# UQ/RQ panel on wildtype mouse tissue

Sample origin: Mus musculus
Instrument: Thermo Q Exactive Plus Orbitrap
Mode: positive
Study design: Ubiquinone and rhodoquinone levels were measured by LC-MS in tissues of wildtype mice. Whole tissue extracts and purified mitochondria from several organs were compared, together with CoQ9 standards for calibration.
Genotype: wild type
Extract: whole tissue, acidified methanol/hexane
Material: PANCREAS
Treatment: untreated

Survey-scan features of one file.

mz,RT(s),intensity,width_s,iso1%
917.951,584,1.9e4,2,-
837.966,584,3.1e4,1,-
893.982,584,2.6e4,3,-
890.995,584,2.6e4,2,-
743.553,584,2.4e4,2,-
795.015,584,2.2e4,2,-
824.611,584,2.1e4,6,-
916.961,584,2.1e4,2,-
988.427,584,2.1e4,2,-
928.962,584,1.8e4,2,-
633.661,584,1.7e4,2,-
803.468,584,4.6e4,1,-
951.390,584,4.4e4,2,-
805.459,584,3.9e4,1,-
923.487,584,3.8e4,3,-
902.504,584,3.7e4,2,-
840.457,584,3.7e4,2,-
864.994,584,3.5e4,5,-
851.981,584,3.4e4,2,-
847.974,584,3.4e4,4,-
980.376,584,3.4e4,1,99
849.966,584,3.3e4,3,-
837.977,584,3.3e4,2,-
839.970,584,3.2e4,2,-
868.988,584,3.2e4,3,-
835.970,584,3.1e4,3,-
872.011,584,2.9e4,1,-
996.400,584,2.5e4,2,-
913.460,584,2.4e4,2,-
820.961,584,2.4e4,1,-
930.955,584,2.3e4,2,-
940.949,584,2.2e4,1,-
923.948,584,2.1e4,1,-
944.963,584,2.1e4,2,-
873.472,584,5.0e4,11,-
833.449,584,4.1e4,1,67
883.999,584,4.0e4,1,76
905.485,584,3.9e4,2,-
880.991,584,3.9e4,1,-
835.451,584,3.9e4,4,-
963.553,584,3.6e4,5,-
868.003,584,3.5e4,2,-
928.776,584,3.5e4,6,-
927.525,584,3.4e4,2,-
872.992,584,3.4e4,3,83
778.432,584,3.4e4,4,-
840.979,584,3.4e4,2,-
914.460,584,3.3e4,1,-
860.978,584,3.2e4,3,87
871.992,584,3.0e4,4,-
791.029,584,3.0e4,2,-
920.971,584,3.0e4,3,-
960.375,584,3.0e4,2,-
950.559,584,2.8e4,3,-
955.401,584,2.6e4,2,-
906.968,584,2.4e4,1,-
964.399,584,2.1e4,1,-
889.989,584,2.0e4,1,-
801.040,584,2.0e4,3,-
814.046,584,1.9e4,2,-
774.017,584,1.8e4,4,-
842.461,584,5.1e4,3,93
792.982,584,4.4e4,5,74
843.447,584,4.2e4,2,-
906.507,584,4.1e4,2,-
844.988,584,4.1e4,3,-
863.981,584,3.6e4,1,-
848.969,584,3.3e4,2,-
865.985,584,3.2e4,4,88
850.969,584,3.2e4,2,-
882.982,584,3.0e4,1,-
858.980,584,2.8e4,2,-
879.988,584,2.8e4,3,-
830.975,584,2.7e4,2,93
967.389,584,2.4e4,1,96
979.409,584,2.2e4,2,-
733.417,584,2.2e4,5,-
903.499,585,4.0e4,3,-
896.480,585,3.9e4,3,-
795.028,585,3.3e4,1,-
870.991,585,3.1e4,1,-
612.609,585,3.0e4,1,-
803.011,585,2.9e4,1,-
797.019,585,2.5e4,1,-
869.977,585,2.5e4,2,-
614.626,585,2.0e4,0,-
800.037,585,1.8e4,1,-
901.500,585,4.5e4,4,-
856.968,585,4.4e4,2,-
833.440,585,4.3e4,2,-
908.512,585,4.3e4,4,-
731.588,585,3.5e4,5,-
818.451,585,3.1e4,1,-
892.995,585,3.0e4,4,-
922.510,585,2.6e4,4,-
797.449,585,2.2e4,1,-
792.027,585,2.2e4,1,-
889.969,585,2.1e4,1,-
804.030,585,4.0e4,5,-
805.994,585,3.3e4,2,-
805.022,585,2.9e4,4,-
836.972,585,2.8e4,2,-
774.605,585,4.3e4,3,-
841.455,585,4.0e4,2,-
910.528,585,3.6e4,1,-
902.486,585,3.5e4,2,-
852.979,585,3.2e4,5,-
782.013,585,2.5e4,3,-
829.984,585,2.4e4,2,-
875.996,585,2.3e4,1,-
924.492,585,2.3e4,3,-
775.504,585,2.1e4,2,79
785.009,585,2.1e4,2,-
771.006,585,1.8e4,2,-
801.477,585,4.0e4,1,-
900.497,585,3.7e4,1,-
926.517,585,3.6e4,1,-
907.514,585,3.1e4,1,-
862.980,585,2.6e4,2,-
819.459,585,2.5e4,3,-
874.988,585,2.1e4,3,-
808.019,585,1.9e4,1,-
803.495,585,4.4e4,1,-
855.464,585,4.4e4,1,-
827.468,585,4.1e4,2,-
794.002,585,3.1e4,2,-
782.020,585,2.4e4,2,-
771.990,585,2.3e4,2,-
814.024,585,1.5e4,3,-
852.463,586,5.2e4,1,-
915.452,586,5.2e4,10,-
927.541,586,3.0e4,1,-
790.019,586,2.9e4,5,-
841.996,586,2.6e4,2,-
787.010,586,2.5e4,3,-
863.985,586,2.5e4,1,-
870.968,586,2.1e4,1,-
837.974,586,2.1e4,2,-
815.039,586,1.8e4,1,-
778.018,586,1.5e4,3,-
832.606,586,4.9e4,5,-
799.550,586,2.4e4,2,-
781.011,586,2.3e4,3,-
789.015,586,1.8e4,4,-
783.992,586,3.5e4,5,-
801.024,586,1.8e4,1,-
887.983,586,1.6e4,1,-
864.431,586,5.0e4,15,-
829.480,586,3.7e4,2,-
795.031,586,3.3e4,2,-
818.422,586,3.2e4,1,-
931.469,586,2.7e4,5,75
877.986,586,2.7e4,1,-
743.561,586,2.5e4,1,-
869.986,586,1.9e4,1,-
895.485,586,3.4e4,3,-
920.492,586,3.1e4,1,-
803.022,586,2.7e4,3,-
800.630,586,2.6e4,3,-
853.991,586,2.4e4,3,-
631.555,586,1.9e4,3,-
804.567,586,5.1e4,3,-
890.468,586,4.3e4,13,-
928.577,586,4.3e4,5,-
923.507,586,3.8e4,3,-
779.564,586,3.7e4,1,-
927.529,586,3.5e4,1,-
797.004,586,2.4e4,2,-
805.555,586,2.3e4,3,-
839.440,586,2.3e4,1,-
861.985,586,1.9e4,2,-
700.523,586,1.7e4,4,-
886.549,586,5.1e4,1,-
897.484,586,4.8e4,7,-
779.576,586,4.7e4,4,-
896.474,586,2.9e4,8,-
706.534,586,2.7e4,2,-
796.018,586,2.5e4,3,-
844.995,586,2.4e4,1,-
857.985,586,2.1e4,1,-
807.011,586,1.7e4,1,-
658.253,586,1.7e4,3,-
883.533,587,4.9e4,1,-
676.510,587,2.9e4,12,-
805.011,587,2.4e4,2,-
803.010,587,2.3e4,1,-
826.672,587,1.9e4,3,74
820.570,587,1.7e4,2,-
764.814,587,4.3e4,5,-
908.494,587,2.7e4,1,-
842.994,587,1.7e4,1,-
798.023,587,1.6e4,2,-
655.565,587,3.3e4,13,-
619.309,587,3.1e4,8,-
697.490,587,2.9e4,3,-
902.547,587,2.6e4,1,-
867.992,587,2.3e4,1,-
833.462,587,1.8e4,1,-
846.614,587,1.7e4,2,-
677.224,587,1.5e4,3,-
